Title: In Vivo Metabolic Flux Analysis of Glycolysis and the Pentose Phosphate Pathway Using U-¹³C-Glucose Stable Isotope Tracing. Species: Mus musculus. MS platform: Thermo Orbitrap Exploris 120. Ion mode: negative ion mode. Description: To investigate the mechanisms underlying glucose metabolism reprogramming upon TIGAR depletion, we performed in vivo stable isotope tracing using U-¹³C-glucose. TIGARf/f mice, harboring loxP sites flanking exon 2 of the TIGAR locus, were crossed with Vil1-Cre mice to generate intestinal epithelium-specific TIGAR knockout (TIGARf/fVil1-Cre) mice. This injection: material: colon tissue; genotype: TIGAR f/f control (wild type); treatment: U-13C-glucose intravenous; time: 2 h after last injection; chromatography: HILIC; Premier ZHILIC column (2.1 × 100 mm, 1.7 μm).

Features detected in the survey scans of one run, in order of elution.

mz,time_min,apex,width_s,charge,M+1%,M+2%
614.1240,5.40,2.1e5,3,1,28,21
134.8947,5.41,6.2e5,6,-,-,-
117.9287,5.41,4.4e5,4,1,11,-
136.8917,5.41,2.2e5,13,-,-,-
200.0564,5.42,3.2e5,3,-,-,-
377.1136,5.43,2.8e5,3,1,18,-
111.0088,5.43,4.4e5,3,-,-,-
647.0645,5.43,6.9e5,2,1,23,13
326.0388,5.43,4.6e5,3,-,-,-
328.0454,5.43,4.3e5,3,-,-,-
401.0059,5.43,4.1e5,2,1,16,-
345.0103,5.43,3.7e5,3,1,15,-
327.0421,5.44,3.5e5,3,-,-,-
133.0336,5.44,2.9e5,2,-,-,-
382.9953,5.44,2.6e5,2,-,-,-
188.0564,5.44,1.5e6,2,1,23,14
253.0500,5.44,4.9e5,2,1,20,10
287.9817,5.44,4.4e5,2,1,18,12
438.9694,5.44,2.4e5,3,-,-,-
170.0459,5.44,2.3e5,2,-,-,-
130.0510,5.45,3.4e5,1,-,-,-
333.0593,5.45,3.3e5,2,-,-,-
439.9670,5.45,3.3e5,3,-,-,-
156.0302,5.46,3.4e5,1,-,-,-
134.0472,5.46,3.3e5,3,-,-,-
239.0343,5.46,2.9e5,3,1,12,-
178.0541,5.46,2.9e5,1,-,-,-
112.0518,5.47,7.3e5,2,-,-,-
201.0255,5.47,5.2e5,16,-,-,-
168.9893,5.47,4.4e5,4,-,-,-
235.9789,5.47,2.5e5,19,1,19,-
115.0037,5.48,8.9e5,3,-,-,-
156.0303,5.48,1.0e6,2,1,12,7
177.0508,5.48,8.4e5,2,-,-,-
178.0542,5.48,4.0e5,2,-,-,-
274.9660,5.48,2.4e5,2,-,-,-
191.9838,5.48,6.4e5,7,-,-,-
112.0404,5.48,3.4e5,2,1,11,-
115.0230,5.48,2.4e5,2,-,-,-
160.0615,5.49,6.2e5,2,1,7,-
236.9713,5.49,1.4e6,12,-,-,-
141.0169,5.50,8.7e5,4,-,-,-
240.8707,5.50,2.8e5,10,-,-,-
382.1004,5.50,3.7e5,2,1,36,19
190.9860,5.50,2.4e5,20,-,-,-
195.9058,5.51,7.1e5,4,-,-,-
168.9893,5.51,4.3e5,4,-,-,-
176.8953,5.51,2.2e5,4,-,-,-
117.9287,5.51,5.6e5,6,-,-,-
114.9341,5.51,2.5e5,10,-,-,-
238.9688,5.52,2.5e5,21,-,-,-
323.1461,5.53,3.0e5,11,-,-,-
333.0593,5.53,2.3e5,2,-,-,-
145.0143,5.53,1.5e6,2,-,-,-
73.0295,5.53,1.0e6,1,-,-,-
200.9497,5.53,4.8e5,2,1,21,-
146.0176,5.53,3.1e5,2,-,-,-
337.0777,5.53,2.8e5,4,1,21,-
111.0088,5.54,1.0e6,1,-,-,-
102.0278,5.54,5.8e5,2,-,-,-
212.9626,5.54,2.9e5,2,-,-,-
628.0561,5.54,2.8e5,3,1,56,-
348.9089,5.54,1.4e6,2,1,13,6
118.0227,5.54,1.2e6,1,-,-,-
96.9696,5.54,1.1e6,1,-,-,-
391.0326,5.54,8.0e5,3,1,20,-
287.9451,5.54,6.3e5,2,-,-,-
390.0363,5.54,2.4e5,3,-,-,-
99.0087,5.55,8.7e5,1,-,-,-
409.0431,5.55,5.7e5,3,1,18,-
302.5335,5.55,4.8e5,2,2,40,-
402.9868,5.55,3.5e5,2,-,-,-
705.9998,5.55,2.7e5,2,-,-,-
363.0334,5.55,2.6e5,3,-,-,-
268.9372,5.55,2.0e6,2,1,10,-
234.9105,5.55,9.8e5,2,1,8,-
197.8950,5.55,7.8e5,4,-,-,-
258.0385,5.55,7.5e5,2,-,-,-
349.0401,5.55,4.7e5,2,-,-,-
194.9004,5.55,4.3e5,3,-,-,-
75.0358,5.55,4.2e5,1,-,-,-
369.9757,5.55,3.3e5,2,-,-,-
351.9191,5.55,2.7e5,2,-,-,-
401.0255,5.56,1.8e6,2,1,23,11
111.0088,5.56,1.7e6,2,1,16,-
328.9372,5.56,1.5e6,2,1,14,-
366.9656,5.56,9.3e5,2,1,20,-
203.0866,5.56,9.2e5,3,-,-,-
192.0231,5.56,6.9e5,4,-,-,-
250.9727,5.56,6.6e5,2,-,-,-
303.0487,5.56,4.5e5,2,-,-,-
404.0355,5.56,3.9e5,2,1,18,-
111.0200,5.56,3.6e5,3,-,-,-
179.8844,5.56,3.1e5,3,-,-,-
365.0018,5.56,3.0e5,2,-,-,-
217.9480,5.56,2.3e5,2,-,-,-
202.0788,5.56,2.0e6,3,1,14,-
74.0329,5.56,2.0e6,2,-,-,-
172.0008,5.56,1.6e6,1,-,-,-
211.0013,5.56,1.2e6,2,1,10,-
216.9446,5.56,7.3e5,2,-,-,-
75.0362,5.56,6.5e5,2,-,-,-
201.0710,5.56,5.7e5,3,-,-,-
100.0121,5.56,4.3e5,2,-,-,-
954.1208,5.56,2.5e5,1,-,-,-
286.9473,5.56,2.5e5,3,-,-,-
152.9958,5.56,2.3e5,2,-,-,-
437.1616,5.56,2.3e5,2,-,-,-
112.0517,5.57,1.0e6,10,-,-,-
577.0588,5.57,5.2e5,2,1,23,-
210.0078,5.57,2.8e5,2,-,-,-
133.0143,5.57,8.7e5,3,-,-,-
522.0638,5.57,5.8e5,2,1,28,22
402.0201,5.57,2.6e5,2,-,-,-
344.0145,5.57,1.9e6,2,1,10,-
179.0561,5.57,6.2e5,8,-,-,-
399.0098,5.57,4.6e5,2,1,21,12
197.9027,5.57,2.7e5,3,-,-,-
695.0868,5.58,1.7e6,2,1,34,20
180.8999,5.58,1.6e6,2,-,-,-
350.0498,5.58,1.0e6,2,-,-,-
351.0532,5.58,7.3e5,2,-,-,-
158.9391,5.58,6.3e5,6,-,-,-
124.0074,5.58,5.7e5,1,-,-,-
463.9781,5.58,5.6e5,3,-,-,-
314.0188,5.58,3.6e5,3,-,-,-
272.9261,5.58,3.3e5,2,-,-,-
195.9921,5.58,3.1e5,2,-,-,-
364.9499,5.58,3.0e5,2,-,-,-
384.9957,5.58,2.6e5,3,-,-,-
173.0089,5.58,2.5e5,3,-,-,-
517.0378,5.58,1.7e6,2,1,31,9
111.0088,5.58,1.3e6,1,-,-,-
179.8921,5.58,8.9e5,3,-,-,-
352.0565,5.58,7.2e5,3,1,26,-
269.9160,5.58,6.2e5,3,-,-,-
248.9571,5.58,4.8e5,2,-,-,-
369.0217,5.58,4.6e5,3,1,19,-
462.0668,5.58,3.5e5,8,-,-,-
193.0264,5.58,3.3e5,4,-,-,-
193.9033,5.58,2.4e5,2,-,-,-
338.9887,5.59,2.1e6,2,1,21,13
131.0350,5.59,1.8e6,1,1,11,-
446.9650,5.59,1.8e6,2,1,21,9
341.9988,5.59,1.4e6,2,1,13,7
136.0074,5.59,1.2e6,1,1,5,-
192.8999,5.59,5.8e5,2,-,-,-
520.0468,5.59,5.6e5,2,1,19,-
462.9807,5.59,3.5e5,3,-,-,-
174.9469,5.59,3.1e5,2,-,-,-
228.9575,5.59,2.6e5,2,-,-,-
152.0023,5.59,2.4e5,2,-,-,-
380.9450,5.59,2.3e5,2,-,-,-
766.1078,5.59,1.1e6,3,1,23,13
266.9215,5.59,3.8e5,3,-,-,-
470.0469,5.59,3.3e5,2,-,-,-
473.0570,5.59,3.1e5,2,1,38,26
345.0088,5.59,3.0e5,2,-,-,-
398.9555,5.59,2.2e5,2,-,-,-
89.0244,5.60,1.1e6,6,-,-,-
87.0451,5.60,9.9e5,2,-,-,-
129.0194,5.60,6.8e5,4,-,-,-
399.9742,5.60,6.5e5,2,1,31,26
230.9603,5.60,2.3e5,2,-,-,-
300.0490,5.60,1.5e6,2,1,33,25
124.0074,5.60,1.3e6,2,-,-,-
481.0501,5.60,6.3e5,2,1,19,-
154.0180,5.60,4.4e5,2,-,-,-
303.0591,5.60,4.2e5,3,-,-,-
80.9652,5.60,3.4e5,2,-,-,-
217.9798,5.60,3.3e5,2,-,-,-
306.0692,5.60,3.0e5,2,-,-,-
304.0624,5.60,2.2e5,2,-,-,-
171.0064,5.61,1.1e6,2,-,-,-
168.9911,5.61,5.9e5,1,-,-,-
239.9618,5.61,5.6e5,2,-,-,-
174.0408,5.61,3.4e5,3,-,-,-
128.0353,5.61,2.6e5,3,-,-,-
148.0333,5.62,5.8e5,2,-,-,-
129.0194,5.62,1.8e6,2,-,-,-
195.9058,5.62,8.2e5,3,-,-,-
130.0227,5.62,3.5e5,2,-,-,-
149.0366,5.62,2.9e5,2,-,-,-
158.9391,5.63,4.1e5,1,-,-,-
236.9713,5.64,1.5e6,5,-,-,-
328.9372,5.64,6.7e5,3,1,10,12
192.9114,5.64,2.7e5,4,-,-,-
429.0582,5.64,2.3e5,2,1,20,-
158.9391,5.65,4.3e5,1,-,-,-
192.9114,5.66,3.0e5,4,-,-,-
176.8953,5.66,2.8e5,7,-,-,-
336.0694,5.66,3.2e5,2,-,-,-
432.9845,5.67,7.9e5,2,1,15,-
134.8947,5.67,6.2e5,7,-,-,-
117.9287,5.67,5.7e5,7,-,-,-
147.0299,5.67,6.9e5,2,-,-,-
240.8707,5.67,2.7e5,6,-,-,-
236.9713,5.67,1.4e6,4,-,-,-
191.9838,5.67,6.8e5,14,-,-,-
85.0295,5.67,4.3e5,2,1,10,-
114.9341,5.67,2.6e5,7,-,-,-
195.9058,5.68,8.5e5,5,1,11,-
158.9391,5.68,4.7e5,2,-,-,-
112.0518,5.68,8.1e5,1,-,-,-
272.8832,5.68,3.8e5,7,-,-,-
246.0376,5.69,1.4e6,3,-,-,-
216.8538,5.69,1.1e6,11,-,-,-
247.0410,5.69,6.1e5,3,-,-,-
348.9729,5.69,6.0e5,2,1,11,-
248.0444,5.69,4.9e5,2,-,-,-
111.0088,5.69,4.1e5,3,-,-,-
487.0624,5.69,3.7e5,2,1,36,28
493.0826,5.69,3.5e5,2,1,19,20
345.9629,5.69,3.2e5,2,1,30,-
282.0289,5.69,3.0e5,2,-,-,-
343.9557,5.69,2.2e5,2,-,-,-
246.9918,5.70,2.2e5,3,-,-,-
342.9527,5.71,1.9e6,2,-,-,-
216.8538,5.71,1.3e6,1,-,-,-
75.0088,5.71,6.1e5,4,-,-,-
152.9863,5.71,4.2e5,1,-,-,-
217.8539,5.71,3.0e5,4,-,-,-
111.0088,5.71,1.7e6,2,-,-,-
535.0373,5.71,1.6e6,2,1,39,-
328.9372,5.71,1.6e6,1,-,-,-
89.0244,5.71,1.3e6,4,-,-,-
540.0541,5.71,7.2e5,2,1,15,7
537.0439,5.71,5.8e5,2,-,-,-
274.8723,5.71,5.8e5,1,-,-,-
538.0474,5.71,5.1e5,2,-,-,-
207.0147,5.71,4.4e5,1,-,-,-
270.9317,5.71,3.8e5,1,-,-,-
103.0037,5.71,3.2e5,2,-,-,-
193.0264,5.71,3.0e5,3,-,-,-
306.9400,5.71,3.0e5,1,-,-,-
539.0508,5.71,3.0e5,2,-,-,-
173.0092,5.71,2.7e5,2,-,-,-
331.9473,5.71,2.3e5,1,-,-,-
487.1001,5.71,1.2e6,2,1,19,4
296.8202,5.71,8.6e5,1,-,-,-
179.8844,5.71,6.1e5,2,-,-,-
341.0044,5.71,5.9e5,1,1,13,-
547.1213,5.71,3.9e5,2,1,18,-
212.9105,5.71,3.0e5,8,-,-,-
602.7122,5.71,2.7e5,1,-,-,-
585.0770,5.72,1.6e6,2,1,23,7
265.1479,5.72,9.1e5,10,-,-,-
330.8794,5.72,3.9e5,4,-,-,-
469.7997,5.72,3.4e5,2,-,-,-
331.8304,5.72,2.7e5,3,-,-,-
567.7767,5.72,2.4e5,2,-,-,-
348.8430,5.72,8.4e5,2,-,-,-
326.9888,5.72,6.3e5,2,1,16,-
232.0219,5.72,5.8e5,2,1,26,22
683.0538,5.72,5.6e5,2,-,-,-
198.9179,5.72,4.6e5,3,-,-,-
350.8385,5.72,3.0e5,3,-,-,-
168.9206,5.72,2.5e5,5,-,-,-
138.9802,5.72,2.4e5,2,-,-,-
120.0316,5.72,2.2e5,11,-,-,-
446.8200,5.73,1.6e6,2,-,-,-
390.0718,5.73,8.7e5,2,-,-,-
213.9083,5.73,8.4e5,8,-,-,-
334.8797,5.73,7.4e5,3,-,-,-
314.9054,5.73,7.2e5,3,-,-,-
394.0852,5.73,7.1e5,2,-,-,-
448.8154,5.73,5.4e5,2,1,22,-
322.0445,5.73,5.1e5,3,-,-,-
293.0983,5.73,4.6e5,2,-,-,-
544.7970,5.73,3.3e5,2,-,-,-
412.8697,5.73,3.1e5,3,-,-,-
232.9024,5.73,2.7e5,3,-,-,-
136.0238,5.73,2.4e5,1,-,-,-
294.1016,5.73,2.3e5,3,-,-,-
298.8585,5.73,2.1e5,3,-,-,-
512.8228,5.73,1.6e6,3,1,7,-
616.1500,5.73,1.5e6,2,1,61,-
278.9497,5.73,1.2e6,2,-,-,-
349.8409,5.73,1.2e6,3,-,-,-
615.1465,5.73,1.1e6,2,-,-,-
619.1600,5.73,1.0e6,2,1,40,21
216.9284,5.73,8.6e5,3,-,-,-
98.9738,5.73,7.1e5,3,-,-,-
392.0784,5.73,7.0e5,2,-,-,-
316.8690,5.73,6.6e5,3,-,-,-
618.1568,5.73,6.3e5,2,-,-,-
393.0818,5.73,5.8e5,2,-,-,-
296.1083,5.73,3.0e5,2,-,-,-
250.8662,5.73,2.9e5,3,-,-,-
251.8641,5.73,2.8e5,2,-,-,-
781.0306,5.73,2.6e5,2,-,-,-
398.8862,5.73,2.3e5,2,-,-,-
116.0071,5.74,1.5e6,1,-,-,-
391.0751,5.74,1.2e6,3,-,-,-
290.0882,5.74,1.1e6,2,-,-,-
117.0102,5.74,8.2e5,1,-,-,-
390.9003,5.74,8.2e5,2,-,-,-
236.9027,5.74,6.5e5,2,-,-,-
201.0710,5.74,6.4e5,5,1,21,-
291.0915,5.74,4.9e5,2,-,-,-
292.0949,5.74,3.2e5,2,-,-,-
488.8773,5.74,2.9e5,2,-,-,-
165.0404,5.74,2.4e5,3,-,-,-
586.8540,5.74,2.3e5,2,-,-,-
397.0953,5.74,2.2e5,2,-,-,-
202.0788,5.74,2.0e6,5,1,14,-
89.0244,5.74,1.7e6,2,-,-,-
203.0866,5.74,1.0e6,5,-,-,-
196.9508,5.74,3.6e5,3,-,-,-
395.0884,5.74,2.5e5,2,-,-,-
677.8954,5.75,4.2e5,2,-,-,-
564.0434,5.75,3.1e5,4,2,72,-
88.0404,5.75,3.7e5,21,-,-,-
370.0544,5.75,2.8e5,2,-,-,-
643.9586,5.75,2.6e5,2,-,-,-
296.0082,5.75,2.4e5,7,-,-,-
560.1402,5.76,1.6e6,2,1,17,-
431.0389,5.76,1.1e6,2,1,23,8
678.8933,5.76,1.0e6,2,1,23,14
430.0356,5.76,9.6e5,2,-,-,-
117.0104,5.76,8.9e5,4,-,-,-
523.9992,5.76,6.1e5,2,1,21,-
535.0845,5.76,5.8e5,9,2,49,-
579.9188,5.76,5.8e5,2,-,-,-
545.9809,5.76,5.2e5,2,-,-,-
279.5665,5.76,2.6e5,3,-,-,-
776.8706,5.76,2.5e5,2,1,54,-
775.8726,5.76,2.3e5,3,-,-,-
89.0244,5.76,1.9e6,5,1,14,7
429.0321,5.76,1.4e6,2,-,-,-
135.0299,5.76,1.4e6,2,-,-,-
853.0514,5.76,8.9e5,2,1,27,21
580.9164,5.76,7.5e5,2,1,18,-
541.9630,5.76,5.8e5,3,-,-,-
174.9469,5.76,4.5e5,7,-,-,-
231.0275,5.76,3.6e5,2,-,-,-
407.0082,5.76,2.7e5,2,-,-,-
406.0048,5.76,2.7e5,2,-,-,-
408.0117,5.76,2.7e5,2,1,38,-
118.0138,5.76,2.4e5,6,-,-,-
193.0263,5.76,2.1e5,2,-,-,-
72.9931,5.76,7.1e5,5,-,-,-
542.9606,5.76,5.6e5,2,1,33,-
323.0286,5.76,5.5e5,2,-,-,-
168.9812,5.77,1.8e6,2,1,5,6
116.9830,5.77,3.9e5,2,-,-,-
293.1794,5.77,3.0e5,5,-,-,-
105.0193,5.77,2.6e5,2,-,-,-
197.8950,5.77,2.0e6,2,-,-,-
204.9990,5.77,7.8e5,2,-,-,-
563.0322,5.77,3.0e5,2,-,-,-
576.0841,5.77,2.2e5,2,1,42,-
111.0088,5.78,1.0e6,2,-,-,-
637.0577,5.78,5.1e5,2,-,-,-
575.0809,5.78,3.2e5,2,-,-,-
535.0373,5.78,7.2e5,2,1,23,22
120.9809,5.78,5.0e5,2,-,-,-
563.0443,5.78,3.3e5,10,-,-,-
98.9490,5.78,2.9e5,4,-,-,-
289.9949,5.79,1.0e6,2,-,-,-
843.1358,5.79,3.2e5,2,-,-,-
519.0412,5.79,1.5e6,2,1,9,-
192.0180,5.79,9.8e5,2,-,-,-
632.1001,5.79,9.3e5,2,1,16,-
730.0771,5.79,6.6e5,2,1,18,-
452.0477,5.79,5.3e5,2,-,-,-
405.9823,5.79,4.8e5,3,-,-,-
786.9946,5.79,4.3e5,1,-,-,-
501.0308,5.79,4.1e5,2,-,-,-
363.9251,5.79,3.8e5,3,-,-,-
617.0182,5.79,3.0e5,2,-,-,-
265.9483,5.79,3.0e5,2,-,-,-
266.9461,5.79,2.7e5,2,-,-,-
828.0543,5.79,2.5e5,2,-,-,-
227.0231,5.79,2.5e5,2,-,-,-
387.9717,5.79,2.5e5,2,-,-,-
941.1122,5.79,2.3e5,1,-,-,-
308.0055,5.80,1.3e6,3,-,-,-
112.0517,5.80,1.2e6,2,-,-,-
338.9887,5.80,8.2e5,3,1,14,-
340.9371,5.80,3.7e5,2,-,-,-
165.0405,5.80,3.7e5,9,-,-,-
158.9254,5.81,1.2e6,2,-,-,-
298.0238,5.81,4.2e5,4,-,-,-
364.9228,5.81,3.9e5,3,-,-,-
563.5440,5.81,3.0e5,12,-,-,-
673.9356,5.81,2.8e5,2,-,-,-
560.8767,5.81,2.4e5,4,-,-,-
116.9285,5.81,7.9e5,4,-,-,-
409.0431,5.81,5.3e5,2,1,18,-
226.0391,5.81,2.2e5,2,-,-,-
462.8997,5.81,2.2e5,2,-,-,-
262.0325,5.81,1.5e6,2,1,25,15
194.9004,5.81,1.2e6,4,-,-,-
112.0517,5.81,1.1e6,2,-,-,-
265.0426,5.81,1.1e6,2,-,-,-
391.0326,5.81,2.3e5,2,-,-,-
296.8202,5.82,1.0e6,2,1,22,6
361.9578,5.82,7.8e5,2,1,16,11
198.8932,5.82,6.8e5,2,-,-,-
